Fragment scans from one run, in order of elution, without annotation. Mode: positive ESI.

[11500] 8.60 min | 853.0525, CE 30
146.9817 (70), 184.0730 (8), 363.2898 (4), 487.2231 (5), 647.5007 (8), 669.4855 (100), 670.4882 (52), 793.4794 (21), 794.4792 (10)

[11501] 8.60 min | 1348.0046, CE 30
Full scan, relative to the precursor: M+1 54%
184.0732 (100), 187.9746 (9), 349.4838 (8), 1160.6133 (9)

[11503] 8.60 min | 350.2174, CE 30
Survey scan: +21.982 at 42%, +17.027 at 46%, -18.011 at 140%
70.8043 (96), 73.6025 (83), 111.1565 (95), 127.9336 (100), 128.5506 (84)

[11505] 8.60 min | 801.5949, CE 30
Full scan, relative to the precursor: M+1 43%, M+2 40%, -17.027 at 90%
86.0964 (24), 124.9999 (6), 146.9819 (71), 184.0732 (100), 185.0760 (7), 269.3165 (5), 365.2550 (4), 458.2978 (5), 597.4896 (20), 617.8574 (5), 619.4695 (97), 630.9062 (5), 666.4946 (4), 743.4614 (25)

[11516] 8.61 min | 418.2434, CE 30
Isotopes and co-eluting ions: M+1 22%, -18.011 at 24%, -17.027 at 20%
64.0903 (65), 88.1119 (100), 107.1472 (71), 150.8445 (69), 171.0504 (81), 355.3563 (77)

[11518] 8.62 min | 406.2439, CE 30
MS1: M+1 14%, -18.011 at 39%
88.1125 (89), 91.9211 (100), 287.1650 (92), 345.1392 (100)

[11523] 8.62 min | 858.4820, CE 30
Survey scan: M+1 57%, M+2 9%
119.0854 (44), 184.0733 (100), 185.0771 (18), 186.0790 (5), 202.1060 (4), 210.0276 (4), 427.2499 (36)

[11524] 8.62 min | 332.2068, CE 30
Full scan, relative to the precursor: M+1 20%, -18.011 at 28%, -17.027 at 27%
51.9527 (83), 52.4767 (100), 83.6985 (95), 159.9525 (100), 271.6497 (84)

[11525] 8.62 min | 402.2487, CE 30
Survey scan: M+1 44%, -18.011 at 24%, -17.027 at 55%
53.9760 (100), 82.9028 (87), 131.4776 (98), 131.5531 (88)

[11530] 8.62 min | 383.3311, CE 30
122.9571 (23), 369.9851 (27), 379.3230 (26), 383.3300 (100)

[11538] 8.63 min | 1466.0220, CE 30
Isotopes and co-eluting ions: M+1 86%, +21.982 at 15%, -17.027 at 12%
184.0522 (7), 184.0733 (100), 543.4368 (4), 742.5353 (8), 811.0003 (4)

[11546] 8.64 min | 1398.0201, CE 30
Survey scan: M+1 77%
184.0732 (100), 456.1041 (8), 494.3597 (10), 691.5078 (8), 830.5568 (13)

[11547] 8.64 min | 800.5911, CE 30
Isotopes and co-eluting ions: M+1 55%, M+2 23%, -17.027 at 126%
184.0523 (5), 184.0731 (100), 742.5391 (5)

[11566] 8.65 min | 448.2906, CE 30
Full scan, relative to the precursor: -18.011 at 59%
61.7541 (39), 88.1123 (100), 111.3584 (40), 112.2127 (35), 120.1790 (38), 136.4982 (42), 145.2195 (39), 212.8094 (40), 224.6645 (35), 287.7757 (39)

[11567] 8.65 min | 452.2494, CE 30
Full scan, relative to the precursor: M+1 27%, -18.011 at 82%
50.0539 (87), 52.1122 (84), 52.2136 (73), 89.0598 (100), 113.7200 (66), 114.5028 (67), 142.3569 (79), 165.9283 (67)

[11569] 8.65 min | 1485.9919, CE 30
184.0731 (100), 185.0773 (9), 621.4877 (7)

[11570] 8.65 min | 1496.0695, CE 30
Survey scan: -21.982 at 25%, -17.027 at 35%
184.0732 (100)

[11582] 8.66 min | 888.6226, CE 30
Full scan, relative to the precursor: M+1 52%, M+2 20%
119.0858 (10), 184.0731 (100), 429.2505 (5)

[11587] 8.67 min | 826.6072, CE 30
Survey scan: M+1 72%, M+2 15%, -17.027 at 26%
146.9819 (8), 184.0732 (100), 643.4696 (10), 768.5649 (6)

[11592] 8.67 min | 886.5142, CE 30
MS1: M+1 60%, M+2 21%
119.0853 (100), 184.0746 (28), 278.9792 (8), 342.0609 (8), 427.2510 (78), 510.8891 (9), 629.3558 (10)

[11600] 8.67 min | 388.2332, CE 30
51.6590 (40), 61.7647 (42), 72.1061 (45), 79.1530 (40), 88.1118 (100), 116.0616 (44), 119.4150 (47)

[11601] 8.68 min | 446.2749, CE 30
57.3974 (100), 278.1329 (78)

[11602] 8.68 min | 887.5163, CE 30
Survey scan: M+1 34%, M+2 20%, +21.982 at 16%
102.0397 (14), 119.0852 (100), 120.0889 (24), 184.0733 (62), 334.9076 (12), 427.2514 (47), 428.2549 (35), 771.2568 (13)

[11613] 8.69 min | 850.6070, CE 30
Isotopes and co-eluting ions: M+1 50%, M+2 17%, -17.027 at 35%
184.0732 (100)

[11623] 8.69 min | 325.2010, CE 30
54.2510 (92), 56.8252 (92), 99.0216 (93), 104.9883 (92), 167.8613 (86), 196.3219 (100), 268.3387 (94)

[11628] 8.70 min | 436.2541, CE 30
59.4157 (40), 76.2962 (34), 89.7115 (33), 106.5229 (36), 118.1856 (38), 149.0235 (100), 191.7798 (34), 199.2097 (37)

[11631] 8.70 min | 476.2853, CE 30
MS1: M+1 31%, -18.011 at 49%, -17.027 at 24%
59.3054 (93), 65.3999 (82), 75.7763 (77), 207.7057 (100), 267.8898 (84), 270.7928 (84)

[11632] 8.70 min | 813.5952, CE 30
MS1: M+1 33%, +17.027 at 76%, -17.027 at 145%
86.0963 (24), 96.0694 (4), 146.9816 (56), 184.0735 (21), 325.2721 (4), 392.6974 (5), 609.4907 (12), 631.4713 (100), 755.4607 (36)

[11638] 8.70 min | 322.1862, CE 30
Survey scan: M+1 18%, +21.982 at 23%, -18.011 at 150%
66.7800 (94), 83.2671 (98), 124.8646 (78), 129.4347 (78), 149.7027 (83), 242.6995 (100)

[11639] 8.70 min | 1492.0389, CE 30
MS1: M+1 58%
184.0732 (100), 431.7661 (5), 625.7115 (5), 780.5484 (6), 912.5901 (5)

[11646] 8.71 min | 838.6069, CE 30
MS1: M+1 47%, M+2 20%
184.0732 (100), 780.5599 (5)

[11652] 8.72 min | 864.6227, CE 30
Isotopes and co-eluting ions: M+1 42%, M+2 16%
184.0731 (100), 806.5656 (5)

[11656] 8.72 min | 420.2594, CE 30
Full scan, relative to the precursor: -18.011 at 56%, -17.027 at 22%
60.2952 (95), 66.5839 (82), 67.3529 (91), 89.5391 (100), 147.8155 (100), 168.2224 (89), 173.9592 (82), 174.6370 (97)

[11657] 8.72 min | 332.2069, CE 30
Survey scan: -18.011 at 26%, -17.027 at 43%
51.9910 (100), 178.7496 (90), 186.4090 (96), 235.1178 (94)

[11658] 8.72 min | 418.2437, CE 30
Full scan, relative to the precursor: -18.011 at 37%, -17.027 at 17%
102.4220 (76), 114.5957 (90), 217.9124 (75), 245.3097 (100), 278.1779 (77)

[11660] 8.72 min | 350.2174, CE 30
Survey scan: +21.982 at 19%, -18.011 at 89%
52.9731 (85), 68.4744 (100), 91.3248 (86), 100.7941 (84), 222.7370 (93)

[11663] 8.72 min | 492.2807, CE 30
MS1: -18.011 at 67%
52.7452 (80), 53.2427 (100), 72.2193 (86), 73.0427 (91), 80.8896 (84), 259.4610 (95)

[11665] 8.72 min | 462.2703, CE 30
51.9876 (83), 52.0408 (75), 53.0779 (85), 56.0021 (83), 56.0256 (85), 67.0234 (92), 68.9253 (74), 69.0546 (77), 87.0296 (82), 88.1122 (100), 103.1269 (83), 117.0899 (81), 129.8760 (76), 145.0955 (77), 147.8657 (85), 149.0454 (76), 178.0374 (74), 251.7742 (87), 252.2446 (80), 265.9271 (82), 288.7517 (82), 324.3379 (88), 325.2562 (90), 336.7974 (76), 393.3885 (88), 412.0578 (79), 419.9890 (92), 452.4537 (75)

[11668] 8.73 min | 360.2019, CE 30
70.4108 (95), 128.7179 (99), 164.8636 (80), 174.8234 (100)

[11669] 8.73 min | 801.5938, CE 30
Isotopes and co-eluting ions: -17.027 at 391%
86.0963 (22), 146.9816 (62), 184.0738 (13), 597.4886 (15), 619.4690 (100), 743.4617 (29)

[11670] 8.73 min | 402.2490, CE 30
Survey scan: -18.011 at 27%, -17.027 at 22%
78.2755 (77), 81.4227 (100), 117.8823 (89)

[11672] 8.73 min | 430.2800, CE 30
67.6377 (82), 149.2973 (100)

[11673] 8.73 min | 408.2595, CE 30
67.0549 (73), 97.0645 (100), 192.2348 (76), 215.5982 (69)

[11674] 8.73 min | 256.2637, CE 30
171.9182 (22), 198.1678 (22), 242.7723 (22), 256.2642 (100)

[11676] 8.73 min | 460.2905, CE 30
62.4941 (59), 63.8484 (53), 89.7298 (52), 159.0647 (64), 160.7329 (54), 227.7995 (63), 383.3177 (100), 425.5839 (54)

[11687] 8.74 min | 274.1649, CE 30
68.0461 (57), 151.8221 (68), 193.1231 (65), 239.1274 (100)

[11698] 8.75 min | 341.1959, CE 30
85.9442 (85), 215.1548 (98), 223.0152 (100), 241.1597 (93)

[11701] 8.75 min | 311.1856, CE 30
50.6648 (99), 63.8176 (100), 207.7664 (100)

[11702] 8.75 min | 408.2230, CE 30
58.7824 (100), 61.1563 (95)

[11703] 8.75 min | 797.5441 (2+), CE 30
184.0731 (100), 185.0771 (21), 186.0781 (26), 619.4684 (9), 631.4684 (6)

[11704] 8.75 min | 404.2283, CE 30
62.7072 (97), 66.6385 (100), 107.3764 (92), 118.1269 (97), 149.2555 (83), 184.2345 (90), 197.4270 (89)

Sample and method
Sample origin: Caenorhabditis elegans
Acquired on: Thermo Orbitrap ID-X Tribrid
This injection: medium: NGM plates with OP50, 51 mM NaCl; genotype: wild type; time: day 1 adult; method: positive mode lipidomics, C18; material: whole worms (day 1 adults); chromatography: Reversed phase; Thermo Accucore Vanquish C18+ UHPLC (100 x 2.1mm, 1.5um)
Study: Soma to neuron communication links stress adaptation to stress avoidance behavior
